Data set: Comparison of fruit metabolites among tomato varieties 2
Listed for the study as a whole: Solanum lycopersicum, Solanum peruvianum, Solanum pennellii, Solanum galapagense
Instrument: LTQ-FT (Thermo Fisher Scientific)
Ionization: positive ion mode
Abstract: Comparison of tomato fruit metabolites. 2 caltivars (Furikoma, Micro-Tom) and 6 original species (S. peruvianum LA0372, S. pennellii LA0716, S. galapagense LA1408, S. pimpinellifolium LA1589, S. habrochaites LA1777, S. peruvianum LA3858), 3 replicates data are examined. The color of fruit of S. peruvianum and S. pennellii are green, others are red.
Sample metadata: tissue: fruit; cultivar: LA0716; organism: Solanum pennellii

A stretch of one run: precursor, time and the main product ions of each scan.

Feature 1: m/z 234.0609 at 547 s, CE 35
116.0559 81
172.1942 45
187.9862 81
190.0493 184
193.2425 47
198.0325 287
202.0925 48
206.2405 83
215.1242 217
216.1338 999

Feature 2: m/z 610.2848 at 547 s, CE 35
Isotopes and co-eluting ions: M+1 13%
195.0255 161
196.1673 63
366.2220 136
369.1897 101
397.2368 426
398.2599 995
437.1615 124
448.2117 503
449.2251 999
578.3224 361

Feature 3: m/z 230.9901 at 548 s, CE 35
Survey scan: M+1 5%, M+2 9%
125.0939 166
129.0917 97
144.1259 327
171.0739 96
174.8423 124
187.2159 447
195.2342 219
197.1599 173
213.2290 999
216.8553 349

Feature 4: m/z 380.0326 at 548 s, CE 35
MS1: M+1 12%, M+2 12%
311.9138 999

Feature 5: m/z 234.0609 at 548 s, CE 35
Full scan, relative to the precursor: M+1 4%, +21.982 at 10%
188.1497 333
189.0320 63
190.0078 252
193.1665 146
198.1458 673
204.1058 65
206.1295 217
215.2377 460
216.1641 999
217.1129 117

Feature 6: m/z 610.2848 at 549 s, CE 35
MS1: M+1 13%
195.0621 131
236.2353 82
366.1955 104
369.1926 97
397.2082 488
398.2330 975
437.2480 132
448.1923 521
449.1966 999
578.2766 360

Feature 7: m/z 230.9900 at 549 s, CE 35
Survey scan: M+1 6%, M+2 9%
128.9691 114
147.9280 126
156.9416 236
158.8299 225
171.0091 209
185.0406 999
189.1573 159
201.1949 346
203.0713 187
211.9638 102

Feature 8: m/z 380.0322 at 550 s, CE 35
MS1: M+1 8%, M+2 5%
311.9435 999

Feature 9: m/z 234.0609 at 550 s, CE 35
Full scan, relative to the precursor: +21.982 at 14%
171.9897 108
188.0824 144
189.1284 81
189.9841 261
191.9511 136
193.1128 164
198.0791 530
205.9570 241
216.0215 999
217.0574 203

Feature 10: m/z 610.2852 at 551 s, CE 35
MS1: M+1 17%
195.0844 135
366.2534 134
369.2117 117
397.2245 433
398.2189 926
436.2274 64
437.2315 106
448.1760 409
449.2062 999
578.2325 365

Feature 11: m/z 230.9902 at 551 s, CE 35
99.0967 263
135.0705 350
141.9138 174
149.0898 452
169.1082 210
187.1947 999
189.1622 375
194.9349 286
201.0675 327
202.9435 804

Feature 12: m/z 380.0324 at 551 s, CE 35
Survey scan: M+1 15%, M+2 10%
311.9490 999

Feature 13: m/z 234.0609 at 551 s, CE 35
86.0746 126
146.0672 71
153.0519 78
188.0261 364
191.9981 134
193.0648 75
198.0967 397
206.0759 123
216.1595 999
217.1677 99

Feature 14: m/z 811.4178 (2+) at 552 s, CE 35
666.5328 130
679.7819 102
680.4832 535
722.7993 179
736.7596 999
737.4827 388
788.4824 232
794.0403 101
1164.4746 106
1165.5792 182

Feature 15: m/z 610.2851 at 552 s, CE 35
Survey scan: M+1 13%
195.0771 145
366.3412 125
369.2025 118
397.2534 481
398.2326 947
436.1541 76
437.2747 119
448.2070 427
449.2395 999
578.1877 363

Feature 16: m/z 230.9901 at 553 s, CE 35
97.0802 183
145.0433 256
158.8987 143
171.1118 134
187.0611 134
189.0316 164
195.2128 142
203.2610 409
212.1535 120
213.0014 999

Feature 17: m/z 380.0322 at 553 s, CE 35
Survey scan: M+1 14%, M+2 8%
311.9343 999

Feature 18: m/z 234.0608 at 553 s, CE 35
150.1239 45
189.0505 84
190.1000 212
191.9240 65
193.0769 66
198.0811 365
206.0506 197
215.2700 87
216.0846 999
217.1215 54

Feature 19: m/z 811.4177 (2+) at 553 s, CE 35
666.2145 99
679.8121 66
680.4687 433
722.9794 116
736.8761 999
788.3309 120
789.0722 64
793.9848 87
1164.6725 78
1165.5756 138

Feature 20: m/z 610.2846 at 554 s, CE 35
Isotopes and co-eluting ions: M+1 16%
195.0723 127
365.3521 78
366.3508 150
368.3455 80
397.2195 456
398.2138 983
437.1978 90
448.2389 412
449.2470 999
578.2354 397

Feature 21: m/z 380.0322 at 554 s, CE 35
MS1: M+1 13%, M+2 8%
311.9101 999

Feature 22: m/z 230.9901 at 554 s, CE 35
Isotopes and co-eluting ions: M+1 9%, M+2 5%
143.0933 272
147.0498 71
172.1286 81
181.1597 193
183.2029 88
184.9886 271
187.0360 219
199.2309 101
213.2446 999
215.1747 79

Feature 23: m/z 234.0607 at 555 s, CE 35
172.1900 195
178.2241 150
190.0979 591
192.0597 372
193.1252 211
198.0825 646
206.1060 260
215.1764 326
216.0944 999
217.2286 153

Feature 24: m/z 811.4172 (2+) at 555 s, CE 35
666.2841 126
679.9267 151
680.5726 525
722.9673 167
736.7837 999
737.4651 356
788.5506 261
1066.5330 88
1164.5618 90
1165.6045 219

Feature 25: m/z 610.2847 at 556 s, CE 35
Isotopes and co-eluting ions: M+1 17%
195.0709 156
366.3079 146
369.3120 85
397.2062 413
398.1919 997
436.2020 69
437.2401 135
448.2088 507
449.1828 999
578.3348 355

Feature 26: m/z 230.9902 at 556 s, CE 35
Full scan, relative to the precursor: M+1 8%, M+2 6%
109.1116 153
131.1662 239
146.1903 225
149.1582 198
175.0785 257
184.9746 952
199.1276 595
200.1237 618
213.1389 999
215.9707 648

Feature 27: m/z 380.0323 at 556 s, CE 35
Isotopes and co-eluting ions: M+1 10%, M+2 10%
311.9637 999

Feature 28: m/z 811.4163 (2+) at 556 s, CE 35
666.2783 113
680.2399 449
680.9901 143
722.9375 140
736.4051 162
737.0165 999
788.5016 235
793.5468 100
1066.4822 73
1165.5356 179

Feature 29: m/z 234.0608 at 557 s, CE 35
171.8501 86
187.0776 86
188.0010 92
190.0216 120
192.8535 109
198.0235 202
206.1308 319
215.2479 128
216.1938 999
217.1594 100

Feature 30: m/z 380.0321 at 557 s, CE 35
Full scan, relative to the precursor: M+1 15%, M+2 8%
311.9585 999

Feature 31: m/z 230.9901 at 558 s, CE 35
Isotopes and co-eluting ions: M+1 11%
140.8991 187
145.1263 411
157.1368 161
158.0215 199
159.0936 441
185.0792 827
202.1106 184
212.1706 301
213.0413 999
214.2396 138

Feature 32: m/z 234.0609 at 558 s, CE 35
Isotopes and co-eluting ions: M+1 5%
141.0284 100
152.1727 109
187.9810 262
190.0567 470
192.9066 275
198.1656 237
204.1679 84
216.1429 999
217.1167 132
225.2361 102

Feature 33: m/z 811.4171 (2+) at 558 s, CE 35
666.5312 95
680.3469 506
722.8958 115
736.9528 999
788.3360 95
789.0132 54
793.7098 70
1164.5182 78
1165.5109 145
1222.5566 74

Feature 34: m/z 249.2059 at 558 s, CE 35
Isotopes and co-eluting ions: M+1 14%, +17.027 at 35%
101.1137 49
115.0760 352
117.1300 138
132.9922 19
135.0278 14
172.9848 999
175.0336 68
189.1753 13
221.0961 16
231.0085 81

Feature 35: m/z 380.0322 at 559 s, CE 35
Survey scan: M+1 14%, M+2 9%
311.9378 999

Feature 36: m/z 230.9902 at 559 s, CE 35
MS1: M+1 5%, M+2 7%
137.0480 63
145.0723 255
156.1128 98
171.1197 482
185.1521 622
188.9982 109
198.7979 148
203.1810 77
213.0770 999

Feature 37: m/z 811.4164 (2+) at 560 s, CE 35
666.4557 167
680.2144 478
681.0206 211
736.7650 999
737.4924 350
788.4688 209
793.6959 100
1164.5691 108
1165.5149 166
1222.5466 99

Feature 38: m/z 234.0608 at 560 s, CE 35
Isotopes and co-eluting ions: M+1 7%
83.9841 89
129.1101 81
188.1690 209
192.9607 137
198.0995 214
204.1163 231
206.1172 273
216.0908 999
217.1468 242
225.2842 122

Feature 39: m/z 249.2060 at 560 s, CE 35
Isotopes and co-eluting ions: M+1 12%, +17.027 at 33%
114.9759 335
117.0921 142
132.9993 21
135.0416 13
173.0801 999
174.9962 80
191.1631 15
193.1194 13
221.0889 20
231.0886 99

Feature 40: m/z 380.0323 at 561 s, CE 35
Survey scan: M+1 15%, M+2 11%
311.9565 999

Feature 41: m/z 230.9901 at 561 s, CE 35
109.1185 54
169.2051 109
171.1065 298
184.9601 725
189.0740 374
213.0201 999
222.2574 55

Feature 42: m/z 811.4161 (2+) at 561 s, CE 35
666.4350 170
680.3958 593
722.9691 169
736.7606 999
737.4938 350
788.4747 238
793.6058 96
1066.5624 90
1164.6409 104
1165.5200 176

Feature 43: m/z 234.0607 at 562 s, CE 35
163.1141 47
172.1936 157
176.1593 47
189.0696 71
190.0420 499
198.1381 224
202.0556 59
206.1257 302
216.0575 999
217.0463 122

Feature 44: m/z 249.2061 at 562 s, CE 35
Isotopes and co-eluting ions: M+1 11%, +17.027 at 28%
101.0692 89
115.0659 338
117.0787 119
133.1427 19
135.0845 21
173.0125 999
175.0440 78
189.1053 16
193.1223 16
231.0602 105

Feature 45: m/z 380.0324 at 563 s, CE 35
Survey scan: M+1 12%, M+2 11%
311.9702 999

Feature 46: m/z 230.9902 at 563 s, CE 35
114.0510 171
124.0652 223
147.0269 146
156.0556 265
185.0714 130
186.9478 269
189.9658 328
201.1629 166
206.9557 251
212.9914 999

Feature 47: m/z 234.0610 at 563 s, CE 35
136.0939 97
172.0501 268
185.1820 100
188.1765 308
189.8435 700
193.0605 182
198.0052 177
206.1737 218
210.2354 318
215.9132 999

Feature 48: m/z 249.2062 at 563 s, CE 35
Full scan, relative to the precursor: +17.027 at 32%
101.0872 65
114.9936 308
117.0688 113
173.0488 999
175.0801 86
189.1964 17
191.0987 12
193.2178 21
203.0323 26
231.0723 64

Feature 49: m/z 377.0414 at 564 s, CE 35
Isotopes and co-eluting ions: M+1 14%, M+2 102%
307.9472 300
308.9666 999

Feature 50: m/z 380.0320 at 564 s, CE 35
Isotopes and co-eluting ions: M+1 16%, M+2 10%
311.9171 999

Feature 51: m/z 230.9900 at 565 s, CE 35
130.9955 106
133.0863 112
172.9986 88
185.0701 738
190.1071 119
194.9838 92
196.0849 59
212.9738 999
214.0704 220
215.2285 60

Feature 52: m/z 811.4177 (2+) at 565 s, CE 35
666.3359 123
680.1926 528
681.0126 204
722.9617 136
736.5550 405
737.2107 999
788.3275 175
788.9913 103
1164.4841 100
1165.5295 209

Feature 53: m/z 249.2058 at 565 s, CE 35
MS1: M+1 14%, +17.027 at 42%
101.0734 53
114.9799 380
117.0815 130
133.0409 15
173.0933 999
175.0873 70
193.1322 21
203.2095 12
221.0523 14
230.9990 91

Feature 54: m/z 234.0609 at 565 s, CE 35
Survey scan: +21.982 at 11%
187.0589 119
188.1390 152
189.9306 730
193.1463 221
198.0845 347
201.8670 155
206.2078 130
214.1890 117
216.0963 999
217.2585 238

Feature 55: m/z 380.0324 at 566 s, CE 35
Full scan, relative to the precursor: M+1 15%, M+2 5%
311.9761 999

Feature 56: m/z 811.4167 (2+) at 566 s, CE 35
666.2548 120
679.8963 167
680.5438 498
723.0496 175
736.7595 999
737.5851 277
788.4844 235
793.7071 105
1165.5575 180
1222.6245 101

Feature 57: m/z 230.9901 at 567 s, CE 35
127.1058 483
143.1486 359
159.0876 399
184.9829 553
187.0584 778
189.1973 294
203.2163 761
213.1388 999
214.0994 259
221.9866 572

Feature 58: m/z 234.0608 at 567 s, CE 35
147.1366 135
151.0741 152
187.8813 147
190.1176 386
192.0368 225
192.9792 262
198.0526 98
204.0495 149
210.8223 60
216.0765 999

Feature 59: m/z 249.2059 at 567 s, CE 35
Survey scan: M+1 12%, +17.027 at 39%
101.0531 63
115.0180 360
117.0809 134
133.1285 13
173.1012 999
175.0911 90
191.2322 13
192.9550 15
221.1972 13
231.0485 92

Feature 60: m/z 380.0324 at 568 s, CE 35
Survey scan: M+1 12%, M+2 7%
311.9274 999

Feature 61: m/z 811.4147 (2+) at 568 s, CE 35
666.2247 158
680.2209 465
680.9354 200
722.8038 144
736.7647 999
737.4716 350
788.3033 169
788.9842 75
1165.5028 212
1222.5675 96

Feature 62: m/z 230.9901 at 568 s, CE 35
127.0279 115
130.1437 99
162.9277 89
171.2051 170
185.0005 208
189.1386 164
199.1725 257
212.9557 999
216.7594 87
222.0242 167

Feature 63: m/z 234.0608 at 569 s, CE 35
188.1271 383
190.0357 524
191.1915 79
193.1052 178
197.8456 327
204.0670 131
206.0419 200
211.1559 79
216.1109 999
218.8610 109

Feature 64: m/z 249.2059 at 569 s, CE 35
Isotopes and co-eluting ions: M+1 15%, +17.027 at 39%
101.1255 46
115.0711 297
117.1084 157
133.0176 15
135.0221 11
172.9798 999
174.9495 101
191.0593 27
193.1383 18
231.1397 79

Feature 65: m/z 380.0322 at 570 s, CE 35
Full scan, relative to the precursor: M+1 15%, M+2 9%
311.9479 999

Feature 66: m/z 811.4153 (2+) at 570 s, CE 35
666.2285 120
680.3751 541
722.7645 112
736.3993 152
737.0363 999
788.3326 106
793.6069 105
1164.5382 84
1165.5422 159
1222.5842 74

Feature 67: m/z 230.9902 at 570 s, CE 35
144.9586 227
171.1787 553
184.0211 221
185.0491 999
187.1934 348
189.8902 554
209.0551 395
212.2479 330
213.1341 836
214.2048 227

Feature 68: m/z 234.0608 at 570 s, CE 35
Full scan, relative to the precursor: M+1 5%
188.1150 356
189.9367 447
192.1104 170
192.9724 315
197.9763 270
206.1510 330
211.0524 178
216.0321 999
217.2146 124
225.1571 111

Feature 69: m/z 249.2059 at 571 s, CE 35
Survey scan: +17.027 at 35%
97.1068 11
101.0705 64
115.0928 298
117.1511 133
133.1241 20
173.0885 999
175.0194 75
189.2402 14
203.1528 15
231.1901 75

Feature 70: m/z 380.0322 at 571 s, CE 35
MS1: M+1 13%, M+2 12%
311.9506 999

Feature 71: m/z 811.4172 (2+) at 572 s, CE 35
666.3837 93
680.2430 523
681.0400 162
723.0148 173
736.8138 999
737.5262 239
788.5647 231
793.6038 110
1164.4351 88
1165.5266 202

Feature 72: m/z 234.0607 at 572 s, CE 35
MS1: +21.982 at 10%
137.0524 155
172.0771 383
188.0990 386
190.0043 999
193.0941 399
196.8452 217
198.0202 203
205.9842 300
215.2500 193
216.0542 616

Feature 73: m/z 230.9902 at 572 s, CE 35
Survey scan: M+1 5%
114.0028 170
145.1783 390
157.1018 268
168.9603 180
171.0745 168
174.9748 500
185.1708 999
189.9476 493
213.1455 631
214.2252 668

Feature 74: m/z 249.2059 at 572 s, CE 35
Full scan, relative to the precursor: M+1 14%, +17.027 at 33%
101.0140 72
117.1308 137
173.0238 999
175.0332 60
193.1935 18
203.0870 15
231.0506 76

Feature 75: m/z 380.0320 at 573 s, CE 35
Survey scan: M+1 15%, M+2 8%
311.9980 999

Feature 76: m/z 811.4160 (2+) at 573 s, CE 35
666.2092 140
680.2475 444
681.0145 154
722.7553 152
728.0413 86
736.7741 999
737.4986 290
788.5518 203
793.7263 85
1165.4817 153

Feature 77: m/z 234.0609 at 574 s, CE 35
149.0378 100
156.0071 107
172.0943 153
188.0697 705
190.0853 685
192.1984 213
193.0923 247
198.1632 290
206.1842 325
216.1900 999

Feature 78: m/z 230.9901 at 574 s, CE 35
129.1107 570
133.1685 275
169.1624 290
171.0839 284
181.0401 294
184.9662 477
187.1868 466
199.0940 338
203.0820 214
213.0876 999

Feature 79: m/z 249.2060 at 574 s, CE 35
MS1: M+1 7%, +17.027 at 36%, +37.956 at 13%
115.0414 317
117.0840 123
159.1817 12
173.0434 999
175.1976 52
177.1625 10
193.1942 11
221.1066 12
231.0972 103

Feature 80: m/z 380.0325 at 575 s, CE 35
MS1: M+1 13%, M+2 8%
311.9727 999
336.1024 11

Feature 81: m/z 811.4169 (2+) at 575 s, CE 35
666.2353 73
680.1944 391
681.0038 111
722.8011 116
736.9268 999
788.3126 105
788.9788 70
1164.5344 68
1165.5214 141
1222.5248 61

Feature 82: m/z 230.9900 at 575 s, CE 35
86.0797 429
143.1559 250
157.2057 999
168.9119 210
171.0565 380
185.1889 647
187.1740 232
189.9396 350
208.2126 480
214.1549 202

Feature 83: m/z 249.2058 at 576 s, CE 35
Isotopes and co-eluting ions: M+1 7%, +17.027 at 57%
101.1246 55
115.0613 351
117.1520 132
133.1791 18
159.1664 17
173.0299 999
175.0172 77
189.1766 13
193.2272 12
231.1261 74

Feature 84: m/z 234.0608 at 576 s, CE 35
172.1164 160
178.1510 192
189.9105 741
192.8083 559
198.1049 220
206.0141 272
216.1509 999
217.0221 227
219.1138 197
225.1607 219

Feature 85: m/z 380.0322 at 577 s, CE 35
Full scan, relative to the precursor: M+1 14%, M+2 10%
311.9477 999
336.0263 11

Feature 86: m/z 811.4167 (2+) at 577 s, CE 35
666.2045 117
680.2407 473
680.9812 139
722.9178 156
736.8123 999
737.5602 269
788.5820 233
793.5687 92
1164.6123 82
1165.6055 184

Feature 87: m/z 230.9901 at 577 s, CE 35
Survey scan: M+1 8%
114.0044 296
129.1396 330
144.9712 237
159.0988 337
161.1595 218
169.0847 240
186.8616 406
190.1111 146
203.1204 343
213.0137 999

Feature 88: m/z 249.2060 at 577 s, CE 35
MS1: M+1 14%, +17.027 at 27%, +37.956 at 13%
101.1093 59
115.0600 335
117.1178 119
133.1118 19
159.0618 21
173.0386 999
175.0347 78
189.1740 22
202.9620 12
230.9843 70

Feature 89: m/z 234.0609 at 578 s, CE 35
134.1364 110
163.9822 216
169.1742 156
175.2029 198
188.1360 172
189.8926 999
193.0239 232
205.9961 257
215.2606 484
216.1864 810

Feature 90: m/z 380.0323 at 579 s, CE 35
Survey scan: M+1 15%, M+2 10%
311.9804 999
336.0226 15

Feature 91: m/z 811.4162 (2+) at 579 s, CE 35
666.1705 133
680.2431 496
681.0060 186
723.0487 195
736.8013 999
737.4423 317
788.2858 199
789.0186 118
793.7182 115
1165.5087 203

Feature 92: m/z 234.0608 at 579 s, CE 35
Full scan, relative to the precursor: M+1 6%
137.1573 283
177.0706 222
188.1430 260
190.0104 801
193.1192 699
197.9520 272
204.1322 235
206.1963 425
211.0621 246
216.1344 999

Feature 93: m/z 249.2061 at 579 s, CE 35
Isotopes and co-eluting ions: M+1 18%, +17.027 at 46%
101.1380 36
115.0648 297
117.1335 83
173.0499 999
175.2219 105
189.1402 45
193.1136 36
203.1334 63
221.0135 62
231.1228 227

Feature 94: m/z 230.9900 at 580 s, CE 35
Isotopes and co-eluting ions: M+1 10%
91.0978 129
104.1000 144
148.8996 161
160.0408 133
185.0556 499
188.9318 200
189.8425 90
199.0402 102
203.0912 111
213.1691 999

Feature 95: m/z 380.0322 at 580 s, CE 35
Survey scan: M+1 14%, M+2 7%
312.0157 999
335.9661 11

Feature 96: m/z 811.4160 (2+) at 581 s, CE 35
666.2086 143
680.2319 475
680.9468 141
722.8020 112
736.7303 999
737.5696 348
788.3016 150
793.6149 76
1165.5117 181
1222.5466 78

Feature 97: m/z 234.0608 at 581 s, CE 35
107.0825 125
159.8038 143
163.1603 152
171.8109 123
188.0452 394
189.9325 999
192.8758 319
198.0876 209
206.0392 828
216.2328 538

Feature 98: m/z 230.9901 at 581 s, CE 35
129.1288 357
161.1618 213
164.1161 365
184.8454 999
186.9382 269
195.1903 259
203.0126 319
213.1074 648
214.2008 191
215.1232 196

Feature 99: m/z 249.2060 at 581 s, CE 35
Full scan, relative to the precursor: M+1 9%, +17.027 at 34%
101.1254 63
115.0736 342
117.0636 125
132.9906 17
159.0537 11
173.0359 999
175.1407 60
191.0255 11
193.2009 19
231.0776 78

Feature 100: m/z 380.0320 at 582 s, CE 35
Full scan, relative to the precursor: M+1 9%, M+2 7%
311.9556 999
336.0919 14

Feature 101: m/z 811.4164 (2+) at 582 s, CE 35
666.2667 129
680.2696 429
681.0014 135
723.0134 137
736.3584 128
737.0692 999
788.3393 175
793.6221 75
1066.4379 79
1165.4648 142

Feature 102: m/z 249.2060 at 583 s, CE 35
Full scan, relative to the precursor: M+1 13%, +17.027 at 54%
101.0597 72
115.0600 294
117.1187 144
133.0881 13
159.0188 13
173.0708 999
175.1004 77
189.2317 16
193.1480 30
231.0381 106

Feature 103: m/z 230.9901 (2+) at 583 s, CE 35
130.5603 320
143.0204 341
183.9814 353
184.9929 879
187.1802 314
203.1250 316
212.1923 370
213.0677 999
214.1208 321
222.2020 408

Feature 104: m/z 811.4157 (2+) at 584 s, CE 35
666.5532 123
680.3981 577
723.0167 148
736.3978 171
737.0056 999
788.3036 179
793.5959 90
1164.5699 84
1165.5464 193
1222.5317 86

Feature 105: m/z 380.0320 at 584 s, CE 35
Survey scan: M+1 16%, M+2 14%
311.9324 999

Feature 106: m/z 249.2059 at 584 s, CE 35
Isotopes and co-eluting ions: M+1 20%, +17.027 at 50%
101.0592 62
114.9757 300
117.1060 152
133.1284 17
134.9871 19
173.1334 999
175.0768 72
191.2085 12
193.1757 14
231.1170 96

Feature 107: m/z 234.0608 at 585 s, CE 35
171.9331 280
188.1900 384
190.0063 679
191.9484 150
193.0626 999
204.0049 155
206.1286 281
207.1089 149
216.1069 717
225.2616 234

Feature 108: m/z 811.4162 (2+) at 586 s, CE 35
666.2427 120
680.2063 400
680.9750 177
722.8330 110
736.3066 121
737.0078 999
788.3302 149
794.0708 100
1164.5774 82
1165.4899 163

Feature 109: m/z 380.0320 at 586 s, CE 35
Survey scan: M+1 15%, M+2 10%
311.9069 999

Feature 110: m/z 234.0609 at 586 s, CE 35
172.1377 156
188.0174 203
190.0179 999
191.9702 190
193.0106 391
206.0133 385
216.1546 605
217.2566 82
218.1877 67
225.0770 257

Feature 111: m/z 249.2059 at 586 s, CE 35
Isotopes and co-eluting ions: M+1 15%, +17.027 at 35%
100.9022 55
114.9411 299
135.0822 24
172.9922 999
174.9605 105
189.1785 38
193.1875 46
202.9928 61
205.1797 25
231.1033 213

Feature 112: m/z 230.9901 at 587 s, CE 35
129.1325 155
141.0140 106
147.1656 127
185.1224 280
190.0151 97
199.1484 108
201.1354 91
203.0378 352
212.9530 999
214.0526 88

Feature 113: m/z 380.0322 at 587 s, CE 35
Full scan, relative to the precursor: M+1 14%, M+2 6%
311.9245 999

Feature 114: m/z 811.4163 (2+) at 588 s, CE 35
666.3417 143
680.2475 397
680.9782 127
722.8573 119
736.8832 999
788.4789 190
793.6497 103
1066.5330 64
1165.4784 136
1222.6097 67

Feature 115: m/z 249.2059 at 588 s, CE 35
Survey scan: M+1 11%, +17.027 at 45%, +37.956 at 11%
115.0518 308
117.0779 128
132.9043 38
135.0983 11
173.0715 999
175.2260 43
189.1788 11
231.0004 81

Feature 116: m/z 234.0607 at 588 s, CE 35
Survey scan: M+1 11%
149.1237 129
172.0229 165
179.0429 122
188.0413 255
189.9911 999
191.2394 124
198.0986 159
216.0837 907
217.0660 280
225.0129 240

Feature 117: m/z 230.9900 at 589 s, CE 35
129.0323 472
140.0498 450
144.9809 421
175.0827 382
185.0611 999
188.1267 458
190.0727 489
203.2509 539
207.8269 700
214.2724 322

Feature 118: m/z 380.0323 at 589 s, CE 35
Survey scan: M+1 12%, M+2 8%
311.9525 999
335.9322 17
